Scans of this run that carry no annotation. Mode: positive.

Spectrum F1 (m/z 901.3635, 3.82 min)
# abundant, over 40%
901.361
# low abundance, up to 10%
161.101 200.851 277.141 419.128 463.193 487.196 535.213 596.197 899.351

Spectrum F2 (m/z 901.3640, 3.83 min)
# abundant, over 40%
901.364
# less abundant, 10 to 40%
177.056 899.341
# low abundance, up to 10%
292.155 359.145 382.150 414.277 641.158 800.088 826.932

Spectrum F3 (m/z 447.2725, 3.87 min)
# abundant, over 40%
447.275
# less abundant, 10 to 40%
177.048 358.048 363.695
# low abundance, up to 10%
132.988 149.083 227.189 313.098 385.293 444.289

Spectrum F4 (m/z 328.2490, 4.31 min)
# abundant, over 40%
85.027 328.245
# less abundant, 10 to 40%
269.173
# low abundance, up to 10%
131.033 144.050 174.946 185.092 192.034 225.059 318.125

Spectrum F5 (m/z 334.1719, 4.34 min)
# abundant, over 40%
103.953 149.062 150.060 173.097 212.903 246.155 255.160
# less abundant, 10 to 40%
202.053 222.119 325.669

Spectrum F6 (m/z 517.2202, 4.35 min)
# abundant, over 40%
142.939 517.214
# less abundant, 10 to 40%
133.086 144.935 177.062 309.256 339.267 397.309 444.666
# low abundance, up to 10%
133.049

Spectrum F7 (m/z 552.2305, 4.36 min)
# abundant, over 40%
413.236 511.204 529.214
# less abundant, 10 to 40%
395.226 414.242 431.244 493.195 530.225 531.216
# low abundance, up to 10%
494.193

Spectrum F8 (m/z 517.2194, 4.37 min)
# abundant, over 40%
142.939 517.219
# less abundant, 10 to 40%
160.947 211.151 255.212 357.277 435.096 461.281
# low abundance, up to 10%
144.934 147.116

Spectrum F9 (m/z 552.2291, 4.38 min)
# abundant, over 40%
413.237 529.215
# less abundant, 10 to 40%
395.229 431.245 493.195 511.204 512.203 530.216
# low abundance, up to 10%
432.253 531.220

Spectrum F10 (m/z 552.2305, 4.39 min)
# abundant, over 40%
413.236 529.214
# less abundant, 10 to 40%
395.223 414.245 431.248 493.193 511.204 512.210 530.221 531.210

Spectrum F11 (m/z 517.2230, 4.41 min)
# abundant, over 40%
142.938 517.221
# less abundant, 10 to 40%
144.938 160.948
# low abundance, up to 10%
76.035 143.939 155.069 357.287 481.188 515.339

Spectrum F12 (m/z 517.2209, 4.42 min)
# abundant, over 40%
142.939
# less abundant, 10 to 40%
357.284 517.217
# low abundance, up to 10%
98.930 122.071 144.103 160.951 199.149 290.973 340.259

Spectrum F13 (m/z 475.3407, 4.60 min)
# abundant, over 40%
475.336
# less abundant, 10 to 40%
465.267
# low abundance, up to 10%
149.144 155.094 285.908 357.282 411.218 431.272 472.302 472.331

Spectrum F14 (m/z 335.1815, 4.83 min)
# abundant, over 40%
133.066 135.115 154.021 156.078 187.105 248.068 261.021 273.029 326.176 335.183

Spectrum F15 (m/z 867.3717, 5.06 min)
# abundant, over 40%
453.166
# less abundant, 10 to 40%
437.189 454.176
# low abundance, up to 10%
136.125 310.175 442.121 463.090 622.016 633.714 819.380

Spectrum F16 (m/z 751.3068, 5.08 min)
# abundant, over 40%
437.195
# less abundant, 10 to 40%
301.129 438.195
# low abundance, up to 10%
86.095 143.089 300.153 354.925 461.042 471.214 729.056

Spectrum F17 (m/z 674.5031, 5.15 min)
# abundant, over 40%
117.086 674.500
# less abundant, 10 to 40%
233.178 284.137 299.138 305.912 310.120 313.145 344.297 584.215

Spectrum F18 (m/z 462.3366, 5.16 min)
# abundant, over 40%
264.268 282.277
# less abundant, 10 to 40%
252.271 283.283 300.295 443.740 444.325
# low abundance, up to 10%
127.038 169.047 445.335

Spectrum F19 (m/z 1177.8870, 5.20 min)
# abundant, over 40%
357.280
# less abundant, 10 to 40%
358.283 375.291 785.593 786.597
# low abundance, up to 10%
359.287 787.600

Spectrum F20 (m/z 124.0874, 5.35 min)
# abundant, over 40%
124.087
# less abundant, 10 to 40%
123.092 124.042
# low abundance, up to 10%
123.412 124.293

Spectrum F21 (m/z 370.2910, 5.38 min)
# abundant, over 40%
370.295
# less abundant, 10 to 40%
85.026 268.268 311.222
# low abundance, up to 10%
98.997 144.102 310.275 329.090 341.000 368.279

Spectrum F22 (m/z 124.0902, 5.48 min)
# abundant, over 40%
124.086
# low abundance, up to 10%
107.059 117.134

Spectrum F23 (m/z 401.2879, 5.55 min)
# abundant, over 40%
401.288
# less abundant, 10 to 40%
155.105 159.117 399.313
# low abundance, up to 10%
85.028 187.025 240.199 247.089 292.014 383.285

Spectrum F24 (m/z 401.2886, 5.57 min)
# abundant, over 40%
401.285
# less abundant, 10 to 40%
399.316
# low abundance, up to 10%
137.062 169.057 219.872 247.935 295.200 308.294 365.228 384.339

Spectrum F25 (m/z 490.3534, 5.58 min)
# abundant, over 40%
490.353
# less abundant, 10 to 40%
85.027 487.281
# low abundance, up to 10%
145.070 161.137 166.068 222.046 336.257 454.026 458.258

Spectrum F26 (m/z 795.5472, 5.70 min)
# abundant, over 40%
795.547
# low abundance, up to 10%
212.916 220.939 233.178 282.268 370.448 388.865 499.013 791.581 792.470

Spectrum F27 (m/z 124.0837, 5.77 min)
# abundant, over 40%
124.087
# low abundance, up to 10%
84.045 122.011

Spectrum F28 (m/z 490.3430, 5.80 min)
# abundant, over 40%
85.028 488.277
# less abundant, 10 to 40%
81.072 123.114 174.914 266.048 310.037 311.051 356.051 488.340

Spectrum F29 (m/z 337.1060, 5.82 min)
# abundant, over 40%
337.105
# less abundant, 10 to 40%
320.298
# low abundance, up to 10%
86.061 121.088 187.108 282.141 287.151 287.998 308.298 321.314

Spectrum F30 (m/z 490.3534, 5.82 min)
# abundant, over 40%
490.355
# less abundant, 10 to 40%
85.027
# low abundance, up to 10%
80.057 142.944 174.034 247.111 382.427 432.092 447.060 488.353

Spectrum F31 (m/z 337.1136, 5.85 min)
# abundant, over 40%
320.299
# less abundant, 10 to 40%
98.062 109.100 120.077 121.104 179.117 239.237 277.107 320.217 321.300

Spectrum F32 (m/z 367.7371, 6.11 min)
# abundant, over 40%
184.076 275.153 277.157
# less abundant, 10 to 40%
198.966 257.143 268.149 293.171 297.165 298.169 303.145

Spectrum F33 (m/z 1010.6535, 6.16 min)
# abundant, over 40%
459.250 518.322
# less abundant, 10 to 40%
104.108 460.252 515.322 519.328
# low abundance, up to 10%
146.984 516.333 518.209 520.332

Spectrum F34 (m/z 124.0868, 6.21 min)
# abundant, over 40%
124.088
# less abundant, 10 to 40%
123.091
# low abundance, up to 10%
123.825 124.233

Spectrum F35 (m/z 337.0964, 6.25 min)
# abundant, over 40%
83.084 111.118 211.106 243.838 252.031 283.991 299.158 303.236 313.001 331.111

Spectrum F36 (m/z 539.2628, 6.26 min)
# abundant, over 40%
253.137 299.138
# less abundant, 10 to 40%
166.075 238.116 254.138 339.293 373.334 537.348 539.269
# low abundance, up to 10%
418.227

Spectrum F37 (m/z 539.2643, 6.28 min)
# abundant, over 40%
253.135
# less abundant, 10 to 40%
225.142 241.135 253.099 254.136 299.141 300.152 339.288 357.296 539.260

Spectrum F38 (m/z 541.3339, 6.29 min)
# abundant, over 40%
253.134 541.338
# less abundant, 10 to 40%
104.105 238.109 253.088 254.147 299.142 300.149 485.266
# low abundance, up to 10%
162.115

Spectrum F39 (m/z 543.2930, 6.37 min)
# abundant, over 40%
199.023 485.271 543.300
# less abundant, 10 to 40%
104.108 253.137 254.138 367.253 368.268 540.264 541.341

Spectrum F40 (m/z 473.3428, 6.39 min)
# abundant, over 40%
473.344
# less abundant, 10 to 40%
144.103 433.233
# low abundance, up to 10%
96.089 107.085 162.948 264.116 347.203 419.956 465.286

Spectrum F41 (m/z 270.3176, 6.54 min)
# abundant, over 40%
270.320
# less abundant, 10 to 40%
92.051 192.126
# low abundance, up to 10%
85.102 95.083 123.118 144.148 189.118 231.032 243.056

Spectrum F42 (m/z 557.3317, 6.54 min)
# abundant, over 40%
557.331
# less abundant, 10 to 40%
555.345
# low abundance, up to 10%
133.085 157.081 213.108 233.003 301.092 398.198 510.945 537.278

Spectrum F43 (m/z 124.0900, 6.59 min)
# abundant, over 40%
124.087
# low abundance, up to 10%
77.039 84.039

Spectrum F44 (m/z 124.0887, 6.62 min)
# abundant, over 40%
124.087
# low abundance, up to 10%
81.068 83.059 107.061

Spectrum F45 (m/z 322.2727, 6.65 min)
# abundant, over 40%
322.271
# low abundance, up to 10%
138.027 154.988 201.114 243.996 276.062 293.093 303.291 305.228 308.027

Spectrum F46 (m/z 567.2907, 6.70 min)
# abundant, over 40%
567.292
# less abundant, 10 to 40%
123.046 133.088 177.113 221.007 371.229 372.235 391.259 553.425 564.383

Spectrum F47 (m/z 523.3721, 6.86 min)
# abundant, over 40%
184.074
# less abundant, 10 to 40%
273.180 341.309 523.377
# low abundance, up to 10%
124.998 185.076 339.295 465.237 520.269 521.279

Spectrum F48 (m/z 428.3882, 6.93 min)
# abundant, over 40%
85.028 426.359
# low abundance, up to 10%
101.084 120.086 145.051 153.126 198.986 267.264 314.995 383.259

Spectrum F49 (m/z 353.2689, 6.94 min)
# abundant, over 40%
353.270
# less abundant, 10 to 40%
79.019 240.131
# low abundance, up to 10%
84.087 117.071 184.071 211.087 219.910 221.062 223.086

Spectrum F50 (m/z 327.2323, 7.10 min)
# abundant, over 40%
327.234
# less abundant, 10 to 40%
109.108 130.088 135.118 161.135 325.165
# low abundance, up to 10%
106.091 116.058 123.070 183.066

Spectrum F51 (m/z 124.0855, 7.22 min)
# abundant, over 40%
124.088
# low abundance, up to 10%
83.061

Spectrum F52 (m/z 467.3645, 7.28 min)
# abundant, over 40%
294.317 467.367
# less abundant, 10 to 40%
155.010 295.317 312.329 449.326
# low abundance, up to 10%
140.069 142.029 313.336 448.314

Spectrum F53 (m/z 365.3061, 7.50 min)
# abundant, over 40%
365.307
# less abundant, 10 to 40%
363.291

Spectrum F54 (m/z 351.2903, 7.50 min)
# abundant, over 40%
351.289
# less abundant, 10 to 40%
230.145 349.199 349.359
# low abundance, up to 10%
117.074 148.016 165.145 179.071 229.080 247.077

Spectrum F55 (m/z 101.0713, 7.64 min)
# abundant, over 40%
101.071
# less abundant, 10 to 40%
83.084

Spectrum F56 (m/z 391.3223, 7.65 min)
# abundant, over 40%
391.322
# less abundant, 10 to 40%
389.260 389.312
# low abundance, up to 10%
112.111 168.112 194.097 293.798 331.968 344.419 373.305

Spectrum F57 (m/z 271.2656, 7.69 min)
# abundant, over 40%
81.071 83.086 85.101 97.066 103.077 121.089 123.093 149.137 159.137 189.987

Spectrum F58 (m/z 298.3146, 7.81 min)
# abundant, over 40%
298.314
# less abundant, 10 to 40%
256.269
# low abundance, up to 10%
88.076 141.059 182.086 239.235 256.110 257.244 257.269 280.207

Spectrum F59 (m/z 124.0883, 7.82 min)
# abundant, over 40%
124.088
# low abundance, up to 10%
83.057

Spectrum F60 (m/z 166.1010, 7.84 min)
# abundant, over 40%
124.086 166.099
# less abundant, 10 to 40%
125.074
# low abundance, up to 10%
81.040 83.063 84.949 110.064 121.079 148.090 151.014

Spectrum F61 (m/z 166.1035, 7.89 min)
# abundant, over 40%
124.088
# low abundance, up to 10%
83.060 84.043 95.060 125.071

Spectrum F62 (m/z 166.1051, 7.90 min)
# abundant, over 40%
124.089
# less abundant, 10 to 40%
125.097
# low abundance, up to 10%
84.029 84.045 85.042 125.072 137.047 148.086 149.108 150.068

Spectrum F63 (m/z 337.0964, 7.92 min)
# abundant, over 40%
169.085 200.858 217.123 261.111 277.079 280.273 282.276 291.245 335.188 335.233

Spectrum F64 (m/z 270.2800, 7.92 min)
# abundant, over 40%
270.284
# less abundant, 10 to 40%
230.143
# low abundance, up to 10%
97.063 148.090 179.062 230.112 231.163 253.131 254.234

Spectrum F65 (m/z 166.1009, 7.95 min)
# abundant, over 40%
124.088 166.097
# less abundant, 10 to 40%
125.091
# low abundance, up to 10%
107.063 125.058 138.079 148.062 148.092

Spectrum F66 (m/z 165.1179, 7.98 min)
# abundant, over 40%
124.088 165.115
# less abundant, 10 to 40%
148.088
# low abundance, up to 10%
83.055 84.043 107.066 123.890 125.075

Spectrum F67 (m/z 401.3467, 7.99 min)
# abundant, over 40%
401.347
# low abundance, up to 10%
85.027 109.101 115.968 175.115 212.159 365.305 399.205 399.286 399.313

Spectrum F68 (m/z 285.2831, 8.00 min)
# abundant, over 40%
285.280
# less abundant, 10 to 40%
109.105 163.142 283.295
# low abundance, up to 10%
85.101 89.059 139.007 147.077 191.181 267.870

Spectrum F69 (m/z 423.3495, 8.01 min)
# abundant, over 40%
423.344
# less abundant, 10 to 40%
171.001 197.081 220.147 237.116 349.167 363.258 421.338 421.385 421.413

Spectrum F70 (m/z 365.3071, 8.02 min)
# abundant, over 40%
365.307
# low abundance, up to 10%
365.142

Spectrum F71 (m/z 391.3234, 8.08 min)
# abundant, over 40%
391.324
# low abundance, up to 10%
113.136 123.097 123.120 149.060 163.018 165.131 389.199 389.265 389.302

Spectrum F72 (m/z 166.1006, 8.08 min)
# abundant, over 40%
124.087 166.100
# less abundant, 10 to 40%
84.046
# low abundance, up to 10%
107.064 123.090 123.964 125.087 125.109 148.084 149.073

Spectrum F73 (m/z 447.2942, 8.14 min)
# abundant, over 40%
187.038 447.291
# less abundant, 10 to 40%
445.241
# low abundance, up to 10%
128.953 179.103 205.046 326.314 399.248 444.350 445.335

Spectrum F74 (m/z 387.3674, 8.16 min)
# abundant, over 40%
85.028 85.063 109.103 135.118 137.061 144.104 219.180 369.349 385.265 385.316

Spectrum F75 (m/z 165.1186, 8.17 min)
# abundant, over 40%
124.089
# less abundant, 10 to 40%
148.087 165.116
# low abundance, up to 10%
83.036 83.065 119.977 125.062 163.079

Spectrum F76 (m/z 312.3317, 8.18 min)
# abundant, over 40%
312.330
# less abundant, 10 to 40%
270.287
# low abundance, up to 10%
83.082 85.102 95.079 149.064 178.077 195.099 242.855 310.319

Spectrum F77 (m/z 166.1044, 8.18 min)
# abundant, over 40%
124.088 166.101
# less abundant, 10 to 40%
148.091
# low abundance, up to 10%
84.046 125.076 137.099

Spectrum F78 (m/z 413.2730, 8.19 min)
# abundant, over 40%
413.268
# less abundant, 10 to 40%
85.028 411.336
# low abundance, up to 10%
109.108 146.085 235.189 325.215 397.215 411.241 411.361

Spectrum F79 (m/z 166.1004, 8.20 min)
# abundant, over 40%
124.089 166.099
# low abundance, up to 10%
83.059 84.042 120.084 125.091 126.088 139.091 149.025 150.091

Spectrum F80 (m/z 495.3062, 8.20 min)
# abundant, over 40%
495.308
# low abundance, up to 10%
148.118 168.037 211.149 397.381 432.686 462.365 481.438 493.323 493.374

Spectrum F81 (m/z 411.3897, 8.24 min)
# abundant, over 40%
109.103
# less abundant, 10 to 40%
127.114
# low abundance, up to 10%
125.132 301.148 343.262 365.358 393.374 394.422 409.228 409.321

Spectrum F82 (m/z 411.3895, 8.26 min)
# abundant, over 40%
109.102
# less abundant, 10 to 40%
110.105 127.115
# low abundance, up to 10%
109.079 167.114 305.189 364.300 409.231 409.335 409.355

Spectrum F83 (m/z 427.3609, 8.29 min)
# abundant, over 40%
427.364
# less abundant, 10 to 40%
83.086 111.116 285.827 425.197 425.297
# low abundance, up to 10%
83.058 155.111 162.067 226.927

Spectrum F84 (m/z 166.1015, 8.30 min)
# abundant, over 40%
124.088 166.100
# low abundance, up to 10%
120.083 125.086 148.095 149.085 150.070

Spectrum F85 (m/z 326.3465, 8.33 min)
# abundant, over 40%
284.301 326.348
# less abundant, 10 to 40%
245.893 285.310 309.091
# low abundance, up to 10%
160.915 167.111 190.088 259.147 282.281

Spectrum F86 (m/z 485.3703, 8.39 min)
# abundant, over 40%
485.375
# less abundant, 10 to 40%
159.125 171.112 337.102 483.261 483.339 483.373
# low abundance, up to 10%
81.072 283.245 483.438

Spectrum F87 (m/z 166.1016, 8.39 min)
# abundant, over 40%
124.088 166.101
# less abundant, 10 to 40%
84.044 107.060 125.076
# low abundance, up to 10%
124.005 138.069 138.102 148.088 150.071

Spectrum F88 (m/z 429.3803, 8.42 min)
# abundant, over 40%
427.314 429.381
# less abundant, 10 to 40%
226.958 411.366 427.246
# low abundance, up to 10%
173.133 175.115 187.059 426.418 427.409

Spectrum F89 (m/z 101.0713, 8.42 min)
# abundant, over 40%
101.071
# less abundant, 10 to 40%
83.086

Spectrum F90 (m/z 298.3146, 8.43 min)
# abundant, over 40%
298.316
# less abundant, 10 to 40%
184.888
# low abundance, up to 10%
125.020 171.110 177.127 179.102 239.154 240.118 252.878 296.297

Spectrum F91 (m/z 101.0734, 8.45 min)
# abundant, over 40%
101.073
# less abundant, 10 to 40%
98.007
# low abundance, up to 10%
83.082

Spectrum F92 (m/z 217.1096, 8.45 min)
# abundant, over 40%
217.110
# less abundant, 10 to 40%
80.949 90.977 173.995
# low abundance, up to 10%
82.945 160.104 177.072 177.112 178.094 201.070

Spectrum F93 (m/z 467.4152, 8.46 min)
# abundant, over 40%
467.413
# less abundant, 10 to 40%
183.178 184.895 253.164 294.317 406.382 419.037 449.370 464.386 465.375

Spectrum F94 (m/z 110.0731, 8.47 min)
# abundant, over 40%
97.010 110.073
# less abundant, 10 to 40%
88.006
# low abundance, up to 10%
106.017

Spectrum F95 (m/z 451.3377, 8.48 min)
# abundant, over 40%
451.341
# less abundant, 10 to 40%
199.055 201.075 448.402 449.201 449.430
# low abundance, up to 10%
130.099 251.211 311.137 379.305

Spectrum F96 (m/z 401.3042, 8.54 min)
# abundant, over 40%
399.305 401.299
# less abundant, 10 to 40%
311.300 399.227
# low abundance, up to 10%
109.071 159.118 183.068 195.012 267.123 399.404

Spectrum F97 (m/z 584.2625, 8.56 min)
# abundant, over 40%
299.140
# less abundant, 10 to 40%
271.144 300.142
# low abundance, up to 10%
212.126 225.102 257.127 287.128 301.155 582.365 584.263

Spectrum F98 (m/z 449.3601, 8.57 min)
# abundant, over 40%
449.357
# less abundant, 10 to 40%
358.312 447.312 447.380 447.439
# low abundance, up to 10%
81.032 101.068 191.082 381.194 395.187

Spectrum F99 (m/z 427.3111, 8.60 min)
# abundant, over 40%
427.308
# less abundant, 10 to 40%
85.020 147.123 181.088 237.157 263.030 425.212
# low abundance, up to 10%
165.079 210.081 297.137

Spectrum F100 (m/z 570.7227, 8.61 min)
# abundant, over 40%
570.718
# less abundant, 10 to 40%
157.123 244.166 285.243 339.289
# low abundance, up to 10%
117.092 215.143 401.303 427.309 568.577

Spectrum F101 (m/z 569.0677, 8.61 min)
# abundant, over 40%
186.126 285.245 339.289
# less abundant, 10 to 40%
117.088 371.241 441.305 549.490 549.513 550.496 566.567

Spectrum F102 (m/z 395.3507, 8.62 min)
# abundant, over 40%
395.354
# less abundant, 10 to 40%
393.207
# low abundance, up to 10%
173.986 195.123 226.953 335.258 378.337 393.072 393.155 393.331

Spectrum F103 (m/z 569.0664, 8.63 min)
# abundant, over 40%
81.031 117.088 175.129 186.122 267.839 285.240 339.290
# less abundant, 10 to 40%
184.886 340.303 567.256

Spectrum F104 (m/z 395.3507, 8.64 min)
# abundant, over 40%
395.349
# less abundant, 10 to 40%
393.190
# low abundance, up to 10%
90.977 101.075 123.044 187.099 348.249 365.311 393.218 393.268

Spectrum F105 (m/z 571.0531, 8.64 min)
# abundant, over 40%
571.058
# less abundant, 10 to 40%
117.090
# low abundance, up to 10%
101.100 159.120 175.134 233.189 263.162 291.216 325.217 568.283

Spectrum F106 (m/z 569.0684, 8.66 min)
# abundant, over 40%
158.970 186.126 233.188 282.279 285.236 339.305 362.921 504.455 549.483 567.356

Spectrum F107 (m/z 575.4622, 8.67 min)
# abundant, over 40%
575.465
# less abundant, 10 to 40%
573.462
# low abundance, up to 10%
123.042 167.107 321.239 441.298 504.443 505.451 571.711 573.355

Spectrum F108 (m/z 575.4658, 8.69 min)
# abundant, over 40%
573.499 575.464
# less abundant, 10 to 40%
184.890 321.235 504.441 572.061 573.364
# low abundance, up to 10%
264.907 273.158 353.306

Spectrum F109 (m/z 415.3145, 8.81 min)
# abundant, over 40%
415.317
# less abundant, 10 to 40%
151.075 183.060 205.121 413.329
# low abundance, up to 10%
100.113 123.041 139.117 247.035 396.418

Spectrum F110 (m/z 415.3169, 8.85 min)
# abundant, over 40%
415.316
# less abundant, 10 to 40%
413.282
# low abundance, up to 10%
137.058 163.914 243.214 243.893 278.999 311.101 348.867 396.424

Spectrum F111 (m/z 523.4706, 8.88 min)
# abundant, over 40%
523.472
# less abundant, 10 to 40%
176.067 184.889 190.897 211.213 236.242 264.269 313.174 508.481 521.270

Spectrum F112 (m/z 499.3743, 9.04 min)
# abundant, over 40%
429.331 499.374
# less abundant, 10 to 40%
217.113 245.153 299.199 328.239 430.330 497.252 497.442 497.655

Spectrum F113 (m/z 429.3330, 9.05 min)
# abundant, over 40%
429.332
# less abundant, 10 to 40%
165.092 427.309
# low abundance, up to 10%
90.975 137.097 149.096 163.107 177.092 191.102 427.250

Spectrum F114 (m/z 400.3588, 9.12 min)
# abundant, over 40%
400.356
# less abundant, 10 to 40%
133.102 167.043 170.112 177.168 181.086 184.887 249.140 398.217
# low abundance, up to 10%
229.195

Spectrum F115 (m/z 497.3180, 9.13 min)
# abundant, over 40%
429.331 430.334
# less abundant, 10 to 40%
87.046 187.037 453.333 454.336
# low abundance, up to 10%
90.975 158.966 455.340 497.322

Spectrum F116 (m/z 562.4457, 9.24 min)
# abundant, over 40%
429.336 559.372 559.520 560.385 562.446
# less abundant, 10 to 40%
282.269 310.303 515.322 560.440 560.520

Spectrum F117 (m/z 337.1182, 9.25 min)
# abundant, over 40%
111.004 142.124 169.040 189.117 277.133 280.170 317.144 335.159 335.233 335.273

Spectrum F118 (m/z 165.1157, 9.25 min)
# abundant, over 40%
124.087
# less abundant, 10 to 40%
107.060 148.087 165.113
# low abundance, up to 10%
83.061 125.083 136.093 138.107 147.095 151.013

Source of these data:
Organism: Homo sapiens
Instrument: impact
Method: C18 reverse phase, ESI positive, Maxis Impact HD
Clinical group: healthy
Material: feces
Extract: ethanol-water (9:1)
Time: day 2
Data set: Malawi Legume Study
